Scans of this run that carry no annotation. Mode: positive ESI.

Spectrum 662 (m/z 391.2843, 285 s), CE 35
149.0323 : 100; 150.1418 : 5; 166.9864 : 23; 259.1657 : 2; 260.2864 : 15
260.9863 : 6; 278.9074 : 40; 279.9321 : 3; 297.7584 : 2; 345.1188 : 4
349.9572 : 2; 350.9272 : 2; 371.9609 : 2; 373.3416 : 2

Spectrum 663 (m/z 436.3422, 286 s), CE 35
149.0292 : 1; 259.8885 : 1; 390.9442 : 100; 391.7094 : 1; 418.0247 : 1

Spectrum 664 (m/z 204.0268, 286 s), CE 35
158.1093 : 1; 160.0910 : 2; 163.0242 : 100; 176.1486 : 1; 180.9375 : 25
186.1614 : 2; 187.0497 : 4; 192.1041 : 2

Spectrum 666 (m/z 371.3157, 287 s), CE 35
111.0453 : 14; 128.9489 : 60; 147.0440 : 82; 240.9955 : 47; 259.0896 : 100
280.3080 : 3; 311.3561 : 3; 325.7415 : 4; 329.0559 : 3; 329.8667 : 10
335.0388 : 5; 353.0355 : 15; 354.1565 : 3; 355.2945 : 95

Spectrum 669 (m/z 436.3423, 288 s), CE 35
149.0540 : 2; 377.0519 : 1; 390.2897 : 12; 390.9784 : 100

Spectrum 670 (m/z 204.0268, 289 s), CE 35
144.9992 : 1; 158.0683 : 1; 160.1326 : 2; 162.9956 : 100; 180.9008 : 23
186.0282 : 2; 187.0822 : 6

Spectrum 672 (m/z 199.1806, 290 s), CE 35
72.0408 : 2; 74.0190 : 100; 100.1130 : 30; 109.1387 : 2; 111.1339 : 3
117.0770 : 8; 122.9207 : 2; 126.9849 : 3; 153.0928 : 7; 154.9897 : 3
157.9858 : 86; 163.1930 : 10; 171.0439 : 2; 181.1030 : 36

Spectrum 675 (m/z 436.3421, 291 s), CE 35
149.0685 : 1; 390.9405 : 100; 394.9587 : 1; 418.8380 : 1

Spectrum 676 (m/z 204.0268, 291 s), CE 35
157.9996 : 1; 160.1677 : 3; 163.0034 : 100; 180.9011 : 27; 185.9867 : 2
187.0018 : 5

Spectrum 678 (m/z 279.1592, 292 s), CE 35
149.0908 : 32; 166.9820 : 16; 193.0419 : 4; 201.1054 : 19; 204.8473 : 100
219.1529 : 3; 221.2036 : 5; 223.1515 : 6; 232.9604 : 3; 235.0570 : 9
236.0113 : 3; 260.8997 : 17; 263.0313 : 4; 263.9273 : 3

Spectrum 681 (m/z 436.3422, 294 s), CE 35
149.0381 : 2; 390.3065 : 8; 391.0078 : 100; 417.9686 : 3

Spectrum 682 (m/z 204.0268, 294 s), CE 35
145.0577 : 2; 157.9361 : 2; 163.0168 : 100; 180.9839 : 28; 186.1429 : 3
187.0510 : 5

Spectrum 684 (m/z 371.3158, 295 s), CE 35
110.9968 : 10; 129.0809 : 46; 147.0417 : 56; 218.8192 : 3; 240.1497 : 13
240.9788 : 36; 259.0498 : 100; 324.9973 : 7; 326.0499 : 3; 329.1057 : 4
329.9384 : 12; 351.0586 : 5; 353.0337 : 6; 355.0752 : 72

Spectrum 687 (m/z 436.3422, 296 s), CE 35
149.1173 : 2; 391.1287 : 100

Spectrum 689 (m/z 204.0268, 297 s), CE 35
158.1712 : 2; 160.1225 : 2; 163.0117 : 100; 168.9850 : 1; 181.0604 : 29
186.0925 : 2; 186.9568 : 6; 201.1942 : 1

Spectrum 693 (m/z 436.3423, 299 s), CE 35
149.1544 : 1; 390.9395 : 100; 418.7432 : 1

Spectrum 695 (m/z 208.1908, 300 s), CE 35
114.1128 : 3; 134.1419 : 9; 138.0000 : 20; 146.0162 : 3; 152.1880 : 13
162.0009 : 6; 166.9099 : 100; 177.9847 : 6; 180.0492 : 14; 184.9892 : 17
189.9333 : 44; 190.9877 : 11; 193.0386 : 12; 195.9478 : 4

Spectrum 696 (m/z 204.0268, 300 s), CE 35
157.9817 : 2; 160.1764 : 2; 163.0957 : 100; 176.1366 : 1; 180.9156 : 29
185.9606 : 3; 186.9783 : 5

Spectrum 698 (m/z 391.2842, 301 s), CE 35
149.0097 : 100; 150.1129 : 4; 166.9550 : 22; 259.2329 : 2; 261.2665 : 2
278.9448 : 37; 279.8891 : 4; 298.9649 : 1; 345.0809 : 2; 345.7804 : 1
348.8456 : 3; 349.9849 : 3; 371.9482 : 2; 373.0647 : 2

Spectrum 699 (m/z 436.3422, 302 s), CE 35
149.0770 : 2; 260.9643 : 1; 391.1814 : 100; 394.8942 : 2; 417.9347 : 1

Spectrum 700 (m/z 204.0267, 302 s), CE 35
158.0773 : 2; 160.0433 : 3; 163.0508 : 100; 176.0535 : 1; 180.9184 : 28
185.8277 : 3; 187.0042 : 5

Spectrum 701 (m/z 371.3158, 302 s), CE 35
128.9976 : 35; 146.9119 : 45; 240.8744 : 24; 257.8108 : 3; 259.0205 : 100
308.2804 : 3; 311.2601 : 7; 325.0027 : 4; 326.2383 : 5; 329.9128 : 13
338.7870 : 2; 352.9284 : 11; 354.1277 : 4; 355.2070 : 46

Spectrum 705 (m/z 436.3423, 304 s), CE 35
149.0100 : 2; 390.9244 : 100; 391.6838 : 1

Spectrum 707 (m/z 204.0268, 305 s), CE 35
145.1356 : 1; 158.0508 : 2; 160.0989 : 3; 163.0200 : 100; 176.1735 : 2
181.0051 : 29; 185.9567 : 3; 186.9825 : 6

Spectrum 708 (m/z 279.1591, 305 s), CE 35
149.0418 : 24; 167.0435 : 15; 193.1227 : 4; 201.0687 : 19; 204.9802 : 100
221.1714 : 3; 223.0742 : 4; 235.0303 : 7; 237.8985 : 33; 243.2668 : 4
250.9370 : 3; 253.1733 : 3; 261.0690 : 18; 262.9216 : 4

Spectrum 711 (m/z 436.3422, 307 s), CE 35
149.1632 : 2; 278.9020 : 1; 390.3966 : 15; 391.0143 : 100; 417.7300 : 1

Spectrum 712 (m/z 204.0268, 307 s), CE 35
158.1164 : 2; 160.1586 : 3; 163.0259 : 100; 176.1957 : 1; 180.9744 : 30
186.1812 : 3; 187.0347 : 5

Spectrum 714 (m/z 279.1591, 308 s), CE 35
149.0081 : 26; 167.0881 : 11; 193.1277 : 7; 201.1648 : 10; 204.8846 : 100
221.1065 : 4; 232.8860 : 5; 235.1402 : 4; 237.0150 : 5; 237.9806 : 33
252.9970 : 3; 255.0773 : 5; 260.8969 : 17; 262.9178 : 5

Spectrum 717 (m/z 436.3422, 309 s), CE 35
390.9696 : 100; 399.8546 : 1

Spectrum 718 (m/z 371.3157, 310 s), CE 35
111.1250 : 10; 129.0889 : 62; 147.0673 : 57; 259.0022 : 100; 311.2539 : 5
325.2216 : 5; 325.9614 : 6; 326.9449 : 4; 329.9227 : 5; 330.8829 : 3
340.7279 : 4; 344.0789 : 4; 352.8706 : 19; 355.1591 : 75

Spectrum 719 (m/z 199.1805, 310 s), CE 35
72.0285 : 2; 85.0709 : 1; 100.0949 : 40; 121.0948 : 3; 126.9988 : 9
153.0669 : 8; 155.0310 : 3; 157.9759 : 100; 163.1902 : 12; 171.0788 : 2
178.8802 : 5; 181.0611 : 36; 183.9237 : 5; 187.1680 : 3

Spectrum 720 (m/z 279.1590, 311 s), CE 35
149.1384 : 44; 167.0632 : 17; 192.9318 : 5; 201.1250 : 7; 204.8431 : 100
210.9207 : 2; 221.0569 : 7; 233.0494 : 5; 235.0869 : 6; 237.8382 : 53
250.9171 : 2; 253.1383 : 4; 255.7563 : 2; 261.1187 : 18

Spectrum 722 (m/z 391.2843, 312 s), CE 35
149.0082 : 100; 150.1139 : 4; 167.0252 : 21; 257.1084 : 1; 259.2599 : 3
278.9374 : 40; 279.8994 : 2; 298.0579 : 1; 298.8883 : 1; 328.0158 : 1
345.0467 : 4; 350.0432 : 1; 371.9081 : 2; 373.0193 : 3

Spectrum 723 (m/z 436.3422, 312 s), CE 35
279.0057 : 2; 390.4155 : 13; 391.1198 : 100; 394.7631 : 1; 415.3247 : 1

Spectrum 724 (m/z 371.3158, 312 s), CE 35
111.1062 : 9; 129.0104 : 51; 147.1080 : 46; 259.0140 : 100; 311.3066 : 2
330.0475 : 7; 334.9120 : 3; 335.8101 : 1; 343.2491 : 2; 348.4007 : 3
353.0570 : 8; 355.1357 : 62; 357.7802 : 2; 359.1333 : 2

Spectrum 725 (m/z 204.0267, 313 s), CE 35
158.0455 : 2; 160.0502 : 1; 163.0078 : 100; 176.1600 : 2; 180.9376 : 28
185.8904 : 3; 187.0124 : 6

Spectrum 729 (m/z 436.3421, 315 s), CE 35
149.0723 : 2; 260.7754 : 1; 390.3937 : 12; 391.0619 : 100

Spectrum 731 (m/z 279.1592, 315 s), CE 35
149.1587 : 42; 167.0057 : 16; 193.0934 : 6; 201.1797 : 21; 205.0243 : 100
221.2135 : 6; 223.2572 : 3; 233.0309 : 2; 235.0599 : 9; 238.0253 : 36
251.1957 : 3; 255.7388 : 7; 261.0158 : 14; 264.0581 : 4

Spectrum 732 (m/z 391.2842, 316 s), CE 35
149.0334 : 100; 150.0870 : 55; 167.0699 : 14; 168.0708 : 18; 260.8177 : 20
261.7693 : 16; 278.8525 : 23; 280.0183 : 39; 303.0058 : 5; 311.9426 : 5
347.1139 : 8; 350.9467 : 6; 373.8972 : 4; 375.0087 : 5

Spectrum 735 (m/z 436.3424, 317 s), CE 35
149.1357 : 1; 391.0215 : 100; 417.7513 : 2

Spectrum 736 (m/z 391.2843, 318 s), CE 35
149.0796 : 100; 150.0878 : 61; 166.9386 : 42; 167.9886 : 10; 259.8165 : 7
260.7777 : 17; 261.7109 : 10; 278.8827 : 20; 279.9915 : 31; 345.8663 : 9
346.6595 : 9; 347.2596 : 15; 351.0330 : 8; 374.9444 : 6

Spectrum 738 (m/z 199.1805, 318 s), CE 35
73.0845 : 2; 74.0206 : 100; 99.9610 : 34; 111.1315 : 4; 117.1283 : 8
127.0299 : 7; 139.0470 : 6; 153.0202 : 6; 155.0699 : 2; 157.0994 : 5
158.0558 : 84; 171.0513 : 4; 178.9174 : 3; 181.1593 : 38

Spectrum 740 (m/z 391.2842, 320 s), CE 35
149.0429 : 100; 150.1224 : 3; 167.1030 : 22; 168.0128 : 2; 258.8779 : 1
259.9374 : 7; 278.9416 : 37; 280.0094 : 2; 344.0849 : 1; 349.0260 : 1
373.0525 : 1

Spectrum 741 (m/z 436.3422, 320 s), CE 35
149.1377 : 2; 279.1810 : 1; 390.9068 : 100; 417.6595 : 2

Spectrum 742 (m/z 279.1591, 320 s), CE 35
149.0484 : 22; 167.0886 : 17; 193.0685 : 4; 201.1857 : 18; 202.1121 : 2
204.9213 : 100; 219.1411 : 2; 221.1729 : 5; 233.0713 : 5; 235.0093 : 6
237.8004 : 32; 254.9469 : 2; 260.9075 : 13; 262.8254 : 3

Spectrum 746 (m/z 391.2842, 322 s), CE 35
149.0114 : 100; 150.1240 : 3; 167.0107 : 18; 260.0175 : 8; 260.7186 : 12
278.2333 : 4; 278.9805 : 29; 280.0244 : 3; 298.0697 : 2; 344.0319 : 2
344.7905 : 1; 349.9015 : 1; 372.1374 : 1; 374.0950 : 1

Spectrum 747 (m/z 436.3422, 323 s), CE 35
149.1272 : 3; 260.9375 : 1; 390.9235 : 100; 394.8489 : 2

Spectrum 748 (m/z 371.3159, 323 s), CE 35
111.0975 : 5; 129.0504 : 56; 147.1161 : 65; 217.1873 : 2; 240.7620 : 27
259.0109 : 100; 283.2041 : 2; 324.9888 : 4; 326.0684 : 3; 329.7969 : 4
334.8758 : 3; 352.9684 : 11; 355.0655 : 81; 355.9468 : 2

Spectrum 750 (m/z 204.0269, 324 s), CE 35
158.0152 : 1; 160.0103 : 2; 163.0140 : 100; 176.0168 : 2; 180.9834 : 26
186.0771 : 4; 187.0928 : 9

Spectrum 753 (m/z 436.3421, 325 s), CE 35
390.4029 : 11; 391.0115 : 100; 417.9661 : 1

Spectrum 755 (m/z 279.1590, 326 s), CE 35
149.0242 : 26; 167.0911 : 19; 193.1215 : 3; 201.0168 : 20; 202.1745 : 3
205.0565 : 100; 219.1375 : 4; 221.2202 : 6; 223.1281 : 4; 232.8853 : 4
235.1481 : 8; 237.8193 : 57; 261.0002 : 19; 263.2078 : 4

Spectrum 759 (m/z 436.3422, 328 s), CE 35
149.0750 : 2; 278.7942 : 1; 391.1605 : 100; 417.9672 : 2

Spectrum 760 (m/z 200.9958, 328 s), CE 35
74.0300 : 2; 114.1551 : 1; 155.0385 : 16; 157.1043 : 1; 159.1651 : 7
159.9603 : 100; 173.1922 : 1; 177.9828 : 1; 182.9614 : 31; 183.9919 : 2
185.8478 : 4; 189.1778 : 1

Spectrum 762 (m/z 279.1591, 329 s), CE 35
149.0490 : 28; 166.9996 : 15; 193.2007 : 3; 201.1655 : 16; 204.8890 : 100
233.0517 : 3; 235.0846 : 5; 237.9402 : 36; 253.1306 : 3; 255.1538 : 6
255.8087 : 5; 259.0027 : 3; 260.9258 : 19; 263.1476 : 2

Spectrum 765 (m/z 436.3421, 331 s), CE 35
279.0408 : 2; 390.4591 : 20; 391.1856 : 100; 394.8109 : 1

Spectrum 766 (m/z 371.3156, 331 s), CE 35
129.1019 : 50; 147.0832 : 63; 241.1010 : 44; 259.1808 : 100; 272.9193 : 4
308.2310 : 4; 311.1625 : 4; 312.3295 : 4; 325.0471 : 8; 329.8749 : 10
330.9232 : 4; 352.3322 : 3; 353.2623 : 8; 355.1988 : 69

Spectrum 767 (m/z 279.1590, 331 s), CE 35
149.0919 : 41; 167.0351 : 24; 193.1056 : 6; 201.1909 : 18; 204.9288 : 100
207.0554 : 4; 221.1057 : 3; 233.0360 : 5; 235.2304 : 7; 237.1679 : 4
237.8955 : 41; 243.1609 : 3; 260.9758 : 19; 263.1037 : 4

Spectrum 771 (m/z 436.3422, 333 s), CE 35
149.1621 : 1; 260.2912 : 1; 279.1846 : 1; 390.4542 : 25; 391.1479 : 100
417.7581 : 1

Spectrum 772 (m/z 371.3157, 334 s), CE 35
111.0550 : 7; 128.9451 : 53; 147.0171 : 60; 240.7981 : 28; 259.0059 : 100
279.1204 : 2; 325.9380 : 6; 329.9861 : 6; 332.8048 : 2; 335.0221 : 4
353.0254 : 8; 354.3617 : 4; 355.2542 : 46; 361.8212 : 3

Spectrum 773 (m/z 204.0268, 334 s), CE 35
158.0528 : 3; 160.1613 : 4; 163.0030 : 100; 176.2117 : 1; 180.9324 : 31
186.0326 : 3; 186.9780 : 9; 192.2123 : 1

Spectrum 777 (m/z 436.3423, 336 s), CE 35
149.0448 : 2; 390.9642 : 100

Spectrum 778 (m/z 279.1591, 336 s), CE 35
149.0099 : 35; 167.1058 : 10; 193.1045 : 4; 201.1183 : 18; 202.2213 : 7
204.9891 : 100; 209.1536 : 2; 221.1585 : 6; 233.2030 : 6; 234.9185 : 10
237.8690 : 36; 250.9317 : 2; 261.1893 : 19; 263.1940 : 2

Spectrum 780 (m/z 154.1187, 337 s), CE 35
83.1109 : 3; 92.9690 : 3; 95.0913 : 16; 96.0857 : 16; 110.0716 : 70
113.0786 : 90; 114.0924 : 6; 125.9232 : 14; 127.0258 : 5; 127.9976 : 3
136.1361 : 100; 137.9886 : 4; 144.9814 : 5; 151.0271 : 5

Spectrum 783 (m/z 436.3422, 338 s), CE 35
149.1309 : 2; 390.9365 : 100; 391.7549 : 1; 394.9901 : 1; 418.1393 : 1

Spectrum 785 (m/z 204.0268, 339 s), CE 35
157.8860 : 1; 160.0113 : 2; 163.0029 : 100; 176.1500 : 2; 180.9771 : 27
186.1563 : 4; 186.9787 : 7; 191.8136 : 2

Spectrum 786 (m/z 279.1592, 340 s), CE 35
149.1393 : 27; 166.9408 : 14; 193.0762 : 4; 201.1779 : 20; 205.0174 : 100
219.0792 : 5; 220.1624 : 3; 221.2829 : 5; 235.0697 : 8; 237.8972 : 47
243.2443 : 3; 260.9570 : 16; 263.2090 : 5; 264.1771 : 3

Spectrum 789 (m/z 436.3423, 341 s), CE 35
148.9770 : 1; 279.0084 : 2; 390.3776 : 19; 391.0747 : 100; 394.7989 : 1
406.6741 : 1; 418.1746 : 1

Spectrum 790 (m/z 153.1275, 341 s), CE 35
71.0890 : 2; 81.0372 : 2; 91.0071 : 1; 93.1219 : 9; 95.0318 : 41
109.1499 : 47; 111.0368 : 13; 112.0440 : 8; 125.1012 : 11; 125.9744 : 4
126.9944 : 1; 135.0993 : 100; 137.0148 : 1

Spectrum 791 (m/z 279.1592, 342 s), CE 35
149.0223 : 22; 167.0559 : 14; 193.0735 : 6; 201.1287 : 17; 203.2602 : 3
204.9659 : 100; 207.1266 : 4; 221.0805 : 8; 235.0731 : 8; 237.2992 : 4
238.0403 : 29; 243.1776 : 3; 261.1075 : 17; 263.0466 : 2

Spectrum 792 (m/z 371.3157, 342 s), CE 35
111.0379 : 7; 129.0796 : 42; 147.0913 : 55; 240.7383 : 45; 258.9326 : 100
325.1646 : 5; 326.1073 : 3; 329.1216 : 3; 330.0359 : 5; 334.9189 : 9
342.7517 : 4; 353.1156 : 9; 354.9868 : 57; 355.9521 : 3

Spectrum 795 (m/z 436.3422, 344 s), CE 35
391.0244 : 100; 418.0053 : 1

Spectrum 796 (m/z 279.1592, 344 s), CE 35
149.0589 : 31; 167.0794 : 18; 193.1265 : 5; 201.1524 : 19; 204.9122 : 100
221.0155 : 7; 223.0120 : 3; 233.1359 : 5; 235.0796 : 9; 237.8060 : 46
243.2745 : 3; 255.3177 : 6; 261.1569 : 17; 263.1373 : 5

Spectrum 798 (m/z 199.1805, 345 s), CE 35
71.9385 : 5; 74.0495 : 100; 97.0975 : 3; 100.0498 : 44; 111.0738 : 2
139.1371 : 2; 143.1797 : 2; 153.1619 : 5; 155.1011 : 2; 158.0354 : 67
170.9946 : 4; 179.0488 : 2; 181.1756 : 38; 184.0259 : 4

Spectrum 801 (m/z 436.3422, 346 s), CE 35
259.7120 : 1; 390.9346 : 100; 394.9629 : 1; 399.7398 : 1; 418.0585 : 2

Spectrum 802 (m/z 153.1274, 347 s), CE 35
81.0471 : 3; 83.0201 : 2; 91.0137 : 3; 93.0737 : 14; 95.0924 : 32
97.0067 : 7; 107.1318 : 12; 109.1254 : 59; 111.1187 : 9; 112.0574 : 9
125.0115 : 9; 125.9789 : 5; 135.0489 : 100; 143.8253 : 3

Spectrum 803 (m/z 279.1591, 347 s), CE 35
149.0133 : 16; 166.9752 : 10; 193.1532 : 3; 201.1621 : 21; 202.0271 : 2
204.9500 : 100; 206.8642 : 2; 209.1476 : 3; 221.1916 : 5; 232.8581 : 4
235.1302 : 8; 237.8900 : 25; 261.1903 : 16; 263.1413 : 4

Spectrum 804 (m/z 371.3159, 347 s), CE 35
111.0083 : 14; 129.0440 : 54; 147.0756 : 50; 240.1736 : 5; 240.8919 : 41
259.0490 : 100; 325.1293 : 8; 329.3479 : 7; 330.0609 : 9; 331.1241 : 3
335.0165 : 3; 352.9011 : 12; 355.1770 : 68; 361.8297 : 5

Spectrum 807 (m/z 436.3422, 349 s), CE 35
390.3869 : 16; 391.0966 : 100

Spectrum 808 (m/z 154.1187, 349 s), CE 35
56.9391 : 5; 91.0780 : 7; 92.8762 : 5; 96.1051 : 17; 108.1028 : 12
110.0944 : 53; 111.0519 : 6; 112.0379 : 14; 113.0712 : 59; 113.9996 : 4
126.1525 : 21; 134.1033 : 6; 135.9997 : 100; 142.1686 : 10

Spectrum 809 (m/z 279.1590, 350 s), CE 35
149.1503 : 30; 167.0902 : 13; 193.1040 : 3; 201.1402 : 13; 204.8750 : 100
221.1604 : 3; 232.9926 : 4; 235.0283 : 7; 237.8093 : 50; 252.9511 : 2
255.8454 : 3; 260.9617 : 13; 263.1914 : 5; 264.0596 : 2

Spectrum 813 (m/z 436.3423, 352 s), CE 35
149.1811 : 2; 390.9379 : 100

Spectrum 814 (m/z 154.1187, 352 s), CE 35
71.0690 : 13; 72.0563 : 4; 90.9768 : 9; 92.0374 : 4; 93.0461 : 4
94.1109 : 9; 96.1090 : 15; 110.0471 : 52; 111.0830 : 7; 113.0394 : 45
113.9194 : 6; 125.9713 : 18; 133.9173 : 13; 136.0846 : 100

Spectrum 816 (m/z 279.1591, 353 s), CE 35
149.0637 : 25; 167.1240 : 10; 201.1298 : 14; 204.9881 : 100; 207.0716 : 2
209.1234 : 2; 223.1891 : 3; 235.0898 : 10; 237.8063 : 47; 238.9443 : 3
252.9797 : 3; 256.0334 : 3; 261.0442 : 16; 263.2293 : 3

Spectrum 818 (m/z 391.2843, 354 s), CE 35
113.0833 : 1; 149.0767 : 100; 150.1315 : 4; 167.0497 : 21; 258.8018 : 2
259.9470 : 11; 278.2857 : 4; 278.9957 : 41; 280.0755 : 3; 345.0689 : 3
348.9068 : 2; 349.8448 : 2; 372.7331 : 2; 373.7745 : 1

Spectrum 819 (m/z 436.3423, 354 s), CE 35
148.9504 : 2; 167.1520 : 1; 279.1201 : 2; 391.1537 : 100; 417.7629 : 2
427.1628 : 1

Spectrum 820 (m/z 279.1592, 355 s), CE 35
101.0036 : 3; 149.1203 : 34; 167.0959 : 12; 193.1757 : 4; 201.1469 : 23
205.0110 : 100; 221.0754 : 5; 223.1633 : 5; 233.1121 : 6; 235.1010 : 6
238.0418 : 25; 255.1728 : 4; 260.9670 : 10; 262.9463 : 5

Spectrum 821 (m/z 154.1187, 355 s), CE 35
68.9452 : 4; 83.0823 : 3; 88.0613 : 3; 90.9423 : 10; 94.0830 : 7
95.0633 : 7; 110.0064 : 67; 113.0905 : 54; 114.0320 : 5; 124.9429 : 7
136.0186 : 100; 136.9884 : 5; 140.9428 : 7; 141.9618 : 10

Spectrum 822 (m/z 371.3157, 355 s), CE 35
111.0975 : 10; 129.1333 : 36; 146.9868 : 49; 241.1748 : 7; 258.9586 : 100
273.2451 : 2; 308.2110 : 3; 311.1413 : 3; 330.1043 : 7; 335.0616 : 5
347.9499 : 3; 352.9364 : 5; 354.2153 : 4; 355.1637 : 52

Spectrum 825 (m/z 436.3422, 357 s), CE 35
149.0488 : 2; 260.7286 : 1; 279.0354 : 1; 390.9633 : 100; 394.8944 : 1
426.9661 : 1

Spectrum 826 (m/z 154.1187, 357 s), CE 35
71.0467 : 22; 82.0465 : 6; 92.0161 : 3; 92.9847 : 4; 96.0988 : 17
97.0339 : 3; 108.1021 : 10; 109.8676 : 72; 113.0320 : 58; 114.1514 : 3
125.8324 : 37; 136.0743 : 100; 137.0475 : 9; 139.0767 : 4

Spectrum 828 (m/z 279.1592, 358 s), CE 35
149.0832 : 32; 167.0966 : 16; 193.0712 : 7; 201.0909 : 18; 204.9480 : 100
207.0959 : 3; 221.1836 : 3; 233.1462 : 3; 235.0878 : 5; 238.0051 : 47
243.2041 : 3; 252.9521 : 3; 260.9309 : 22; 263.0049 : 6

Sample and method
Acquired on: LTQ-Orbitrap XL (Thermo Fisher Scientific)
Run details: blank injection
Study: Physcomitrella patens metabolite analysis using stable isotopes
Accession: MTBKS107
